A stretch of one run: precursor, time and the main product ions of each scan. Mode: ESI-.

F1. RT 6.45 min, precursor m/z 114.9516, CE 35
```text
114.951 / 93
97.931 / 100
92.109 / 8
68.995 / 58
66.099 / 8
47.002 / 37
44.998 / 37
43.018 / 9
41.998 / 16
```

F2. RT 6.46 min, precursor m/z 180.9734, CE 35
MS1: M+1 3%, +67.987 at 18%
```text
136.983 / 15
135.058 / 2
112.985 / 6
92.993 / 43
92.919 / 18
90.904 / 3
77.921 / 2
68.995 / 10
66.999 / 2
50.945 / 1
50.914 / 2
49.003 / 22
47.930 / 1
44.998 / 100
```

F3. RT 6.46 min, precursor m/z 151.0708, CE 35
```text
151.070 / 10
129.842 / 3
127.858 / 3
106.077 / 65
88.066 / 100
86.051 / 40
82.987 / 3
57.939 / 3
54.999 / 3
44.998 / 6
```

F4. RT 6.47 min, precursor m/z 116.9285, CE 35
```text
116.928 / 57
100.926 / 1
99.925 / 100
73.029 / 8
71.050 / 3
59.013 / 2
```

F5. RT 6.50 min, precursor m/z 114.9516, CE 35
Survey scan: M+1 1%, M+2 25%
```text
114.951 / 100
97.931 / 74
96.941 / 7
74.101 / 7
73.037 / 6
68.995 / 45
59.013 / 8
56.055 / 7
47.002 / 35
44.998 / 27
41.998 / 17
```

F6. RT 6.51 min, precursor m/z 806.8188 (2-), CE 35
```text
983.456 / 5
806.817 / 100
798.312 / 7
797.812 / 8
758.330 / 32
757.828 / 37
749.324 / 9
748.823 / 14
739.819 / 4
705.291 / 4
704.792 / 3
664.798 / 3
554.268 / 5
494.237 / 4
443.236 / 3
241.093 / 4
184.072 / 9
178.295 / 13
```

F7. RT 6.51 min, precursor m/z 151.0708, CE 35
```text
151.070 / 10
107.050 / 5
106.077 / 71
88.066 / 100
86.051 / 41
44.998 / 6
```

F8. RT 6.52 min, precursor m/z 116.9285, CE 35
```text
116.928 / 59
99.925 / 100
73.029 / 7
71.050 / 4
59.013 / 2
```

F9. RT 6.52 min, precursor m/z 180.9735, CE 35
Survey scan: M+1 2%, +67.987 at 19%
```text
136.983 / 16
136.909 / 2
112.985 / 4
92.993 / 40
92.919 / 16
90.904 / 4
68.995 / 8
66.999 / 2
64.057 / 2
53.956 / 2
53.061 / 2
51.067 / 1
49.003 / 23
46.988 / 2
44.998 / 100
```

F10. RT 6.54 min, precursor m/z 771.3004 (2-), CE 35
```text
984.458 / 3
983.455 / 6
771.298 / 100
762.793 / 9
762.292 / 10
722.811 / 41
722.309 / 51
713.802 / 13
713.305 / 11
704.794 / 6
695.785 / 3
554.267 / 5
443.236 / 3
241.094 / 7
184.072 / 10
178.293 / 4
166.062 / 3
96.969 / 4
```

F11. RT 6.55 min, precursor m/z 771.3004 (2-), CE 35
```text
984.460 / 9
772.802 / 38
763.293 / 9
762.794 / 12
723.814 / 16
723.312 / 48
722.811 / 100
714.802 / 7
714.303 / 14
713.806 / 21
705.296 / 10
554.267 / 7
241.094 / 10
184.072 / 15
178.300 / 18
178.290 / 6
166.062 / 6
96.969 / 7
```

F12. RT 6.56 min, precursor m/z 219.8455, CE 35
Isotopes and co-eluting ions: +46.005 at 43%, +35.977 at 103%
```text
219.844 / 27
184.876 / 38
181.082 / 26
140.043 / 44
139.039 / 69
130.875 / 28
129.867 / 100
125.019 / 39
124.016 / 49
79.957 / 67
64.912 / 27
59.013 / 65
```

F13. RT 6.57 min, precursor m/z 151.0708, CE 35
```text
151.070 / 11
106.077 / 67
91.885 / 3
88.066 / 100
86.051 / 39
48.964 / 4
44.998 / 8
```

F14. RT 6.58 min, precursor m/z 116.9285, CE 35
```text
116.928 / 56
99.925 / 100
73.029 / 8
71.050 / 3
59.013 / 1
49.008 / 1
```

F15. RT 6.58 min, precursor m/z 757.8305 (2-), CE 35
```text
983.456 / 5
757.828 / 100
749.324 / 13
748.822 / 15
740.317 / 3
734.319 / 3
554.268 / 5
514.188 / 3
484.178 / 5
443.237 / 2
298.115 / 4
241.093 / 7
184.072 / 12
178.299 / 7
173.104 / 2
167.045 / 2
166.061 / 2
131.082 / 2
```

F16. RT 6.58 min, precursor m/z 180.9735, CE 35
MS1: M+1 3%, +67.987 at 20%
```text
144.852 / 2
136.983 / 17
112.985 / 6
92.993 / 45
92.919 / 15
90.904 / 4
72.919 / 2
68.995 / 9
49.004 / 34
44.998 / 100
```

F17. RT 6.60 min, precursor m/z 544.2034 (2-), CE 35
```text
673.209 / 5
576.193 / 6
544.201 / 100
535.696 / 10
535.196 / 35
461.166 / 4
397.183 / 17
332.124 / 16
283.140 / 35
265.129 / 24
185.056 / 6
184.072 / 8
167.045 / 8
166.061 / 4
164.071 / 6
137.071 / 5
128.035 / 10
127.051 / 6
```

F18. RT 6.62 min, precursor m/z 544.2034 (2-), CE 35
```text
545.705 / 14
536.197 / 48
535.697 / 100
398.185 / 19
397.183 / 35
333.127 / 17
332.124 / 34
284.143 / 31
283.140 / 91
266.133 / 23
265.129 / 63
185.056 / 15
184.072 / 21
167.045 / 21
164.071 / 16
137.071 / 15
128.035 / 29
127.050 / 17
```

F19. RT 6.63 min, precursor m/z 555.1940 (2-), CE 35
```text
695.190 / 7
598.174 / 13
555.192 / 100
546.686 / 6
546.187 / 12
483.150 / 9
397.183 / 12
354.105 / 10
283.140 / 31
265.129 / 25
236.987 / 6
198.935 / 7
178.294 / 6
149.641 / 10
149.632 / 17
149.622 / 25
149.612 / 20
149.603 / 10
```

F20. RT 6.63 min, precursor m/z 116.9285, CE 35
```text
116.928 / 56
99.925 / 100
73.029 / 7
71.050 / 3
59.013 / 1
49.008 / 1
```

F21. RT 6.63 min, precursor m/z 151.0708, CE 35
```text
151.070 / 12
106.077 / 69
88.066 / 100
86.051 / 34
67.949 / 3
44.998 / 4
41.910 / 3
```

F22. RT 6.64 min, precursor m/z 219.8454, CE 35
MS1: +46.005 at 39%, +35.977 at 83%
```text
165.053 / 46
155.070 / 44
129.867 / 100
61.069 / 44
59.014 / 86
```

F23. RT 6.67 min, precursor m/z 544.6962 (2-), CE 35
```text
673.208 / 11
576.192 / 11
544.695 / 100
535.690 / 40
535.195 / 19
397.181 / 12
332.124 / 24
283.139 / 60
265.129 / 41
185.055 / 10
184.072 / 11
167.045 / 12
149.632 / 14
149.623 / 22
149.613 / 18
149.603 / 10
128.034 / 17
127.050 / 11
```

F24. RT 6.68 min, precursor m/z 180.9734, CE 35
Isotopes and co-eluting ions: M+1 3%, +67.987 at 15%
```text
148.916 / 2
136.983 / 20
136.909 / 2
133.031 / 2
112.985 / 6
94.994 / 2
93.034 / 3
92.993 / 51
92.919 / 16
90.904 / 4
71.103 / 2
68.995 / 10
59.013 / 2
49.003 / 30
47.040 / 2
44.998 / 100
41.003 / 2
```

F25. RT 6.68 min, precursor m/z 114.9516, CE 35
```text
114.951 / 97
106.882 / 8
97.931 / 100
88.024 / 8
71.050 / 8
68.995 / 48
66.998 / 11
61.913 / 7
51.013 / 8
47.002 / 29
44.998 / 32
43.939 / 8
41.998 / 19
```

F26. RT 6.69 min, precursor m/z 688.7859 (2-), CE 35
```text
827.356 / 10
688.783 / 100
680.279 / 36
679.778 / 52
671.274 / 4
670.773 / 10
627.243 / 5
626.741 / 7
617.737 / 7
398.167 / 16
185.056 / 4
184.072 / 22
166.061 / 5
149.636 / 6
149.626 / 8
149.617 / 9
149.607 / 5
128.035 / 5
```

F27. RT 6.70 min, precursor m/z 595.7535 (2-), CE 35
```text
827.359 / 5
676.820 / 3
595.751 / 100
586.747 / 10
398.167 / 9
346.134 / 6
184.072 / 19
178.294 / 3
166.061 / 6
149.651 / 3
149.642 / 4
149.634 / 9
149.624 / 15
149.614 / 13
149.605 / 8
149.597 / 4
128.035 / 4
127.051 / 4
```

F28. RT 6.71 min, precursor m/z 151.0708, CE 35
```text
151.070 / 10
107.050 / 46
106.898 / 3
106.077 / 74
106.042 / 3
88.066 / 100
87.005 / 3
86.051 / 39
82.069 / 3
53.026 / 3
42.956 / 3
```

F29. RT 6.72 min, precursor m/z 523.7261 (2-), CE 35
```text
567.044 / 6
550.990 / 7
523.724 / 100
515.219 / 13
514.720 / 20
455.014 / 6
398.166 / 13
302.826 / 6
202.082 / 14
184.072 / 40
178.301 / 27
178.291 / 28
174.955 / 8
166.061 / 26
89.115 / 5
88.935 / 6
85.643 / 5
```

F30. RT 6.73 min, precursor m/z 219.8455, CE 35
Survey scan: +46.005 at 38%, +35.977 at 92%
```text
219.845 / 54
129.866 / 64
99.074 / 21
59.013 / 100
54.976 / 20
```

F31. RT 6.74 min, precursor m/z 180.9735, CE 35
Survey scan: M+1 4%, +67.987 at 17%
```text
136.983 / 19
136.909 / 2
112.985 / 5
103.001 / 2
102.924 / 2
94.994 / 3
93.034 / 2
92.993 / 45
92.919 / 19
90.904 / 3
86.986 / 2
68.995 / 12
56.956 / 1
49.004 / 29
46.988 / 2
44.998 / 100
```

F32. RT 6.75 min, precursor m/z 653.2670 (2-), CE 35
```text
827.355 / 6
653.264 / 100
644.760 / 12
644.259 / 35
635.748 / 8
635.254 / 6
626.742 / 6
617.736 / 3
611.735 / 3
595.750 / 3
398.167 / 12
241.094 / 3
185.056 / 4
184.072 / 16
167.046 / 4
166.062 / 5
128.035 / 4
127.051 / 3
```

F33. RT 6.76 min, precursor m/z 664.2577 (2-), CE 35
```text
1321.116 / 3
850.347 / 3
849.336 / 6
744.321 / 3
664.255 / 100
655.751 / 10
655.251 / 29
646.742 / 4
646.246 / 6
637.730 / 5
632.232 / 3
631.729 / 4
625.874 / 3
420.149 / 24
398.166 / 4
184.072 / 8
178.295 / 25
166.061 / 3
```

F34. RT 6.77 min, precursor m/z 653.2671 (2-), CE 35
```text
828.362 / 14
654.767 / 16
645.262 / 29
644.761 / 100
636.253 / 18
635.757 / 11
627.747 / 9
627.243 / 20
618.237 / 10
399.169 / 14
398.166 / 22
185.076 / 9
184.072 / 41
178.302 / 13
178.292 / 24
167.045 / 8
128.035 / 8
127.051 / 8
```

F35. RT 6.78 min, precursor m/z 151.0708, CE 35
```text
151.070 / 10
106.077 / 76
100.892 / 4
88.066 / 100
86.051 / 46
53.022 / 4
44.998 / 8
```

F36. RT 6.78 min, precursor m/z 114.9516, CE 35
```text
114.951 / 75
97.931 / 100
71.013 / 11
68.995 / 54
66.999 / 15
47.002 / 31
44.998 / 24
41.998 / 16
```

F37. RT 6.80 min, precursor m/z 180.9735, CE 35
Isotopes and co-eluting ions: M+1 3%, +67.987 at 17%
```text
136.983 / 17
132.990 / 2
112.985 / 6
99.070 / 2
92.993 / 46
92.919 / 18
90.904 / 5
81.013 / 2
75.903 / 2
68.995 / 10
53.947 / 1
49.004 / 25
47.024 / 2
44.998 / 100
```

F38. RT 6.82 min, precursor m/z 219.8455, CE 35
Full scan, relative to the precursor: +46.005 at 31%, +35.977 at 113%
```text
219.844 / 31
143.053 / 23
137.943 / 22
129.867 / 40
104.090 / 18
100.860 / 16
80.103 / 21
75.058 / 17
74.990 / 24
59.013 / 100
47.070 / 19
44.998 / 20
```

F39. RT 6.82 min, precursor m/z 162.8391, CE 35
```text
162.839 / 22
118.992 / 100
118.918 / 10
94.993 / 12
92.995 / 90
69.034 / 8
51.065 / 6
49.008 / 7
44.998 / 30
```

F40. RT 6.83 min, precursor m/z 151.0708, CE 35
```text
151.070 / 13
146.185 / 4
138.043 / 3
117.872 / 3
106.077 / 78
88.066 / 100
86.051 / 44
82.993 / 5
58.008 / 4
44.998 / 8
```

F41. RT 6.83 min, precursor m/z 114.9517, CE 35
```text
114.951 / 84
97.931 / 100
71.013 / 9
68.995 / 50
66.999 / 17
47.002 / 30
44.998 / 32
41.998 / 13
```

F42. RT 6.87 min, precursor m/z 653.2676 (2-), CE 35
```text
1165.208 / 5
827.356 / 7
653.265 / 100
644.762 / 23
644.259 / 57
639.193 / 4
635.747 / 11
635.254 / 10
626.737 / 8
618.240 / 5
517.203 / 7
398.167 / 14
241.095 / 4
184.072 / 14
178.298 / 33
128.034 / 4
127.051 / 4
96.009 / 5
```

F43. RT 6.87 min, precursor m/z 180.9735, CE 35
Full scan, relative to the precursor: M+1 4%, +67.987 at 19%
```text
143.959 / 1
139.035 / 2
136.983 / 15
132.057 / 1
117.137 / 2
112.985 / 6
104.995 / 2
94.993 / 2
92.993 / 39
92.919 / 17
90.904 / 3
87.070 / 2
68.995 / 11
66.998 / 2
49.003 / 28
44.998 / 100
```

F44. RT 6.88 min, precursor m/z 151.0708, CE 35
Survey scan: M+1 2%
```text
151.070 / 12
129.832 / 3
106.077 / 67
93.943 / 3
88.066 / 100
86.051 / 30
82.993 / 3
55.035 / 3
44.998 / 3
```

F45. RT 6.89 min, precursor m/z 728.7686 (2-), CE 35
```text
828.359 / 4
827.355 / 11
728.766 / 100
720.263 / 11
719.761 / 12
680.279 / 22
679.778 / 21
671.274 / 9
670.773 / 9
627.242 / 3
587.246 / 3
408.115 / 3
398.167 / 10
241.093 / 3
184.072 / 14
178.302 / 4
178.291 / 5
96.969 / 5
```

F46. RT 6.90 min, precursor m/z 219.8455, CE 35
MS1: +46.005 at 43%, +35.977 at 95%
```text
219.844 / 22
129.867 / 42
117.065 / 17
95.020 / 15
94.889 / 16
79.886 / 19
77.008 / 14
59.013 / 100
```

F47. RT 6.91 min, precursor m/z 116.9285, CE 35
```text
116.928 / 63
99.925 / 100
73.029 / 6
71.050 / 2
59.013 / 1
49.008 / 1
```

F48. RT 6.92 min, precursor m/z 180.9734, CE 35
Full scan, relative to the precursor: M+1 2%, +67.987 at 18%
```text
136.983 / 19
132.990 / 2
119.003 / 1
112.985 / 5
104.995 / 2
94.993 / 3
92.993 / 45
92.919 / 18
90.904 / 4
68.995 / 11
66.999 / 2
49.003 / 23
46.988 / 2
44.998 / 100
```

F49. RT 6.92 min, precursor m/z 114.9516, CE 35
```text
114.951 / 75
97.931 / 100
69.939 / 8
68.995 / 57
66.999 / 17
60.901 / 8
47.002 / 27
44.998 / 31
41.998 / 8
```

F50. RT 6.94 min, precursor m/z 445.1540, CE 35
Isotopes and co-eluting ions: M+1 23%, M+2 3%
```text
445.153 / 3
335.185 / 1
96.960 / 100
```

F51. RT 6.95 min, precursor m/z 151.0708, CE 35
```text
151.070 / 15
122.919 / 4
106.077 / 82
88.066 / 100
86.051 / 46
78.955 / 4
74.048 / 4
54.999 / 4
44.998 / 6
```

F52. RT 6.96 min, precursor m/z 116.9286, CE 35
```text
116.928 / 59
100.925 / 1
99.925 / 100
73.029 / 6
71.050 / 2
59.013 / 1
```

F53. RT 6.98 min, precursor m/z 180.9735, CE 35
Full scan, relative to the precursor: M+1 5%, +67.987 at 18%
```text
139.829 / 1
136.983 / 15
132.990 / 2
112.985 / 5
98.001 / 1
94.993 / 2
92.993 / 40
92.919 / 17
90.904 / 4
86.986 / 2
68.995 / 12
67.019 / 2
66.999 / 2
49.003 / 26
48.958 / 1
44.998 / 100
```

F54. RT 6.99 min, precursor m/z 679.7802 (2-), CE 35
```text
827.356 / 7
679.778 / 100
671.274 / 7
670.773 / 13
664.773 / 2
655.768 / 2
514.189 / 3
484.178 / 5
398.167 / 9
298.115 / 4
287.135 / 2
241.094 / 5
185.056 / 4
184.072 / 13
167.046 / 3
166.062 / 3
128.035 / 3
127.051 / 2
```

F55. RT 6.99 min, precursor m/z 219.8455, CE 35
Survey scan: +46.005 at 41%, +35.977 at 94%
```text
189.110 / 17
157.105 / 23
129.867 / 37
115.850 / 19
62.089 / 16
59.013 / 100
44.967 / 16
```

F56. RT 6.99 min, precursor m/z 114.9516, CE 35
```text
114.951 / 66
97.931 / 100
71.014 / 9
68.995 / 49
66.999 / 16
56.917 / 7
50.953 / 6
47.002 / 30
44.998 / 34
41.998 / 13
```

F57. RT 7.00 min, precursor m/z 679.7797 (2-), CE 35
```text
828.359 / 34
827.354 / 22
681.282 / 80
671.775 / 58
671.274 / 100
656.269 / 25
484.179 / 25
399.169 / 22
398.167 / 51
298.115 / 18
241.093 / 37
185.056 / 17
184.072 / 95
178.295 / 86
167.045 / 24
166.062 / 22
128.035 / 22
127.051 / 23
```

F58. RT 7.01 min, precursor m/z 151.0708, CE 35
```text
151.070 / 9
106.077 / 63
94.957 / 5
88.066 / 100
86.051 / 41
53.003 / 4
44.998 / 6
```

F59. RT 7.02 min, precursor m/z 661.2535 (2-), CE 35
```text
661.251 / 100
652.745 / 8
652.246 / 20
609.227 / 3
566.224 / 3
536.213 / 7
504.223 / 3
479.192 / 2
397.183 / 11
283.140 / 29
265.130 / 20
184.072 / 10
167.046 / 6
166.062 / 3
137.072 / 4
128.035 / 4
127.051 / 5
104.035 / 2
```

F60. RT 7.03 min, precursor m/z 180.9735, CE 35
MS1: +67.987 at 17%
```text
153.854 / 2
136.983 / 19
112.985 / 4
104.996 / 2
94.993 / 3
92.993 / 38
92.919 / 19
90.904 / 3
86.986 / 2
68.995 / 12
67.019 / 2
66.998 / 3
49.004 / 25
44.998 / 100
```

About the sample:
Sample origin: Homo sapiens
Mass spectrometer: Thermo Orbitrap Fusion Lumos Tribrid
Study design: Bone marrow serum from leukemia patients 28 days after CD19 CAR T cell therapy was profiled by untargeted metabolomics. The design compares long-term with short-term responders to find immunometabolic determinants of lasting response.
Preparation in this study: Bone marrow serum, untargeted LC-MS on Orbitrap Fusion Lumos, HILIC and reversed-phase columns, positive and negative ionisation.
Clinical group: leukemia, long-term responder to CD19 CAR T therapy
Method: reversed-phase negative
Time: day 28 after CAR T infusion
Material: bone marrow serum
Treatment: CD19 CAR T cell therapy
Dataset: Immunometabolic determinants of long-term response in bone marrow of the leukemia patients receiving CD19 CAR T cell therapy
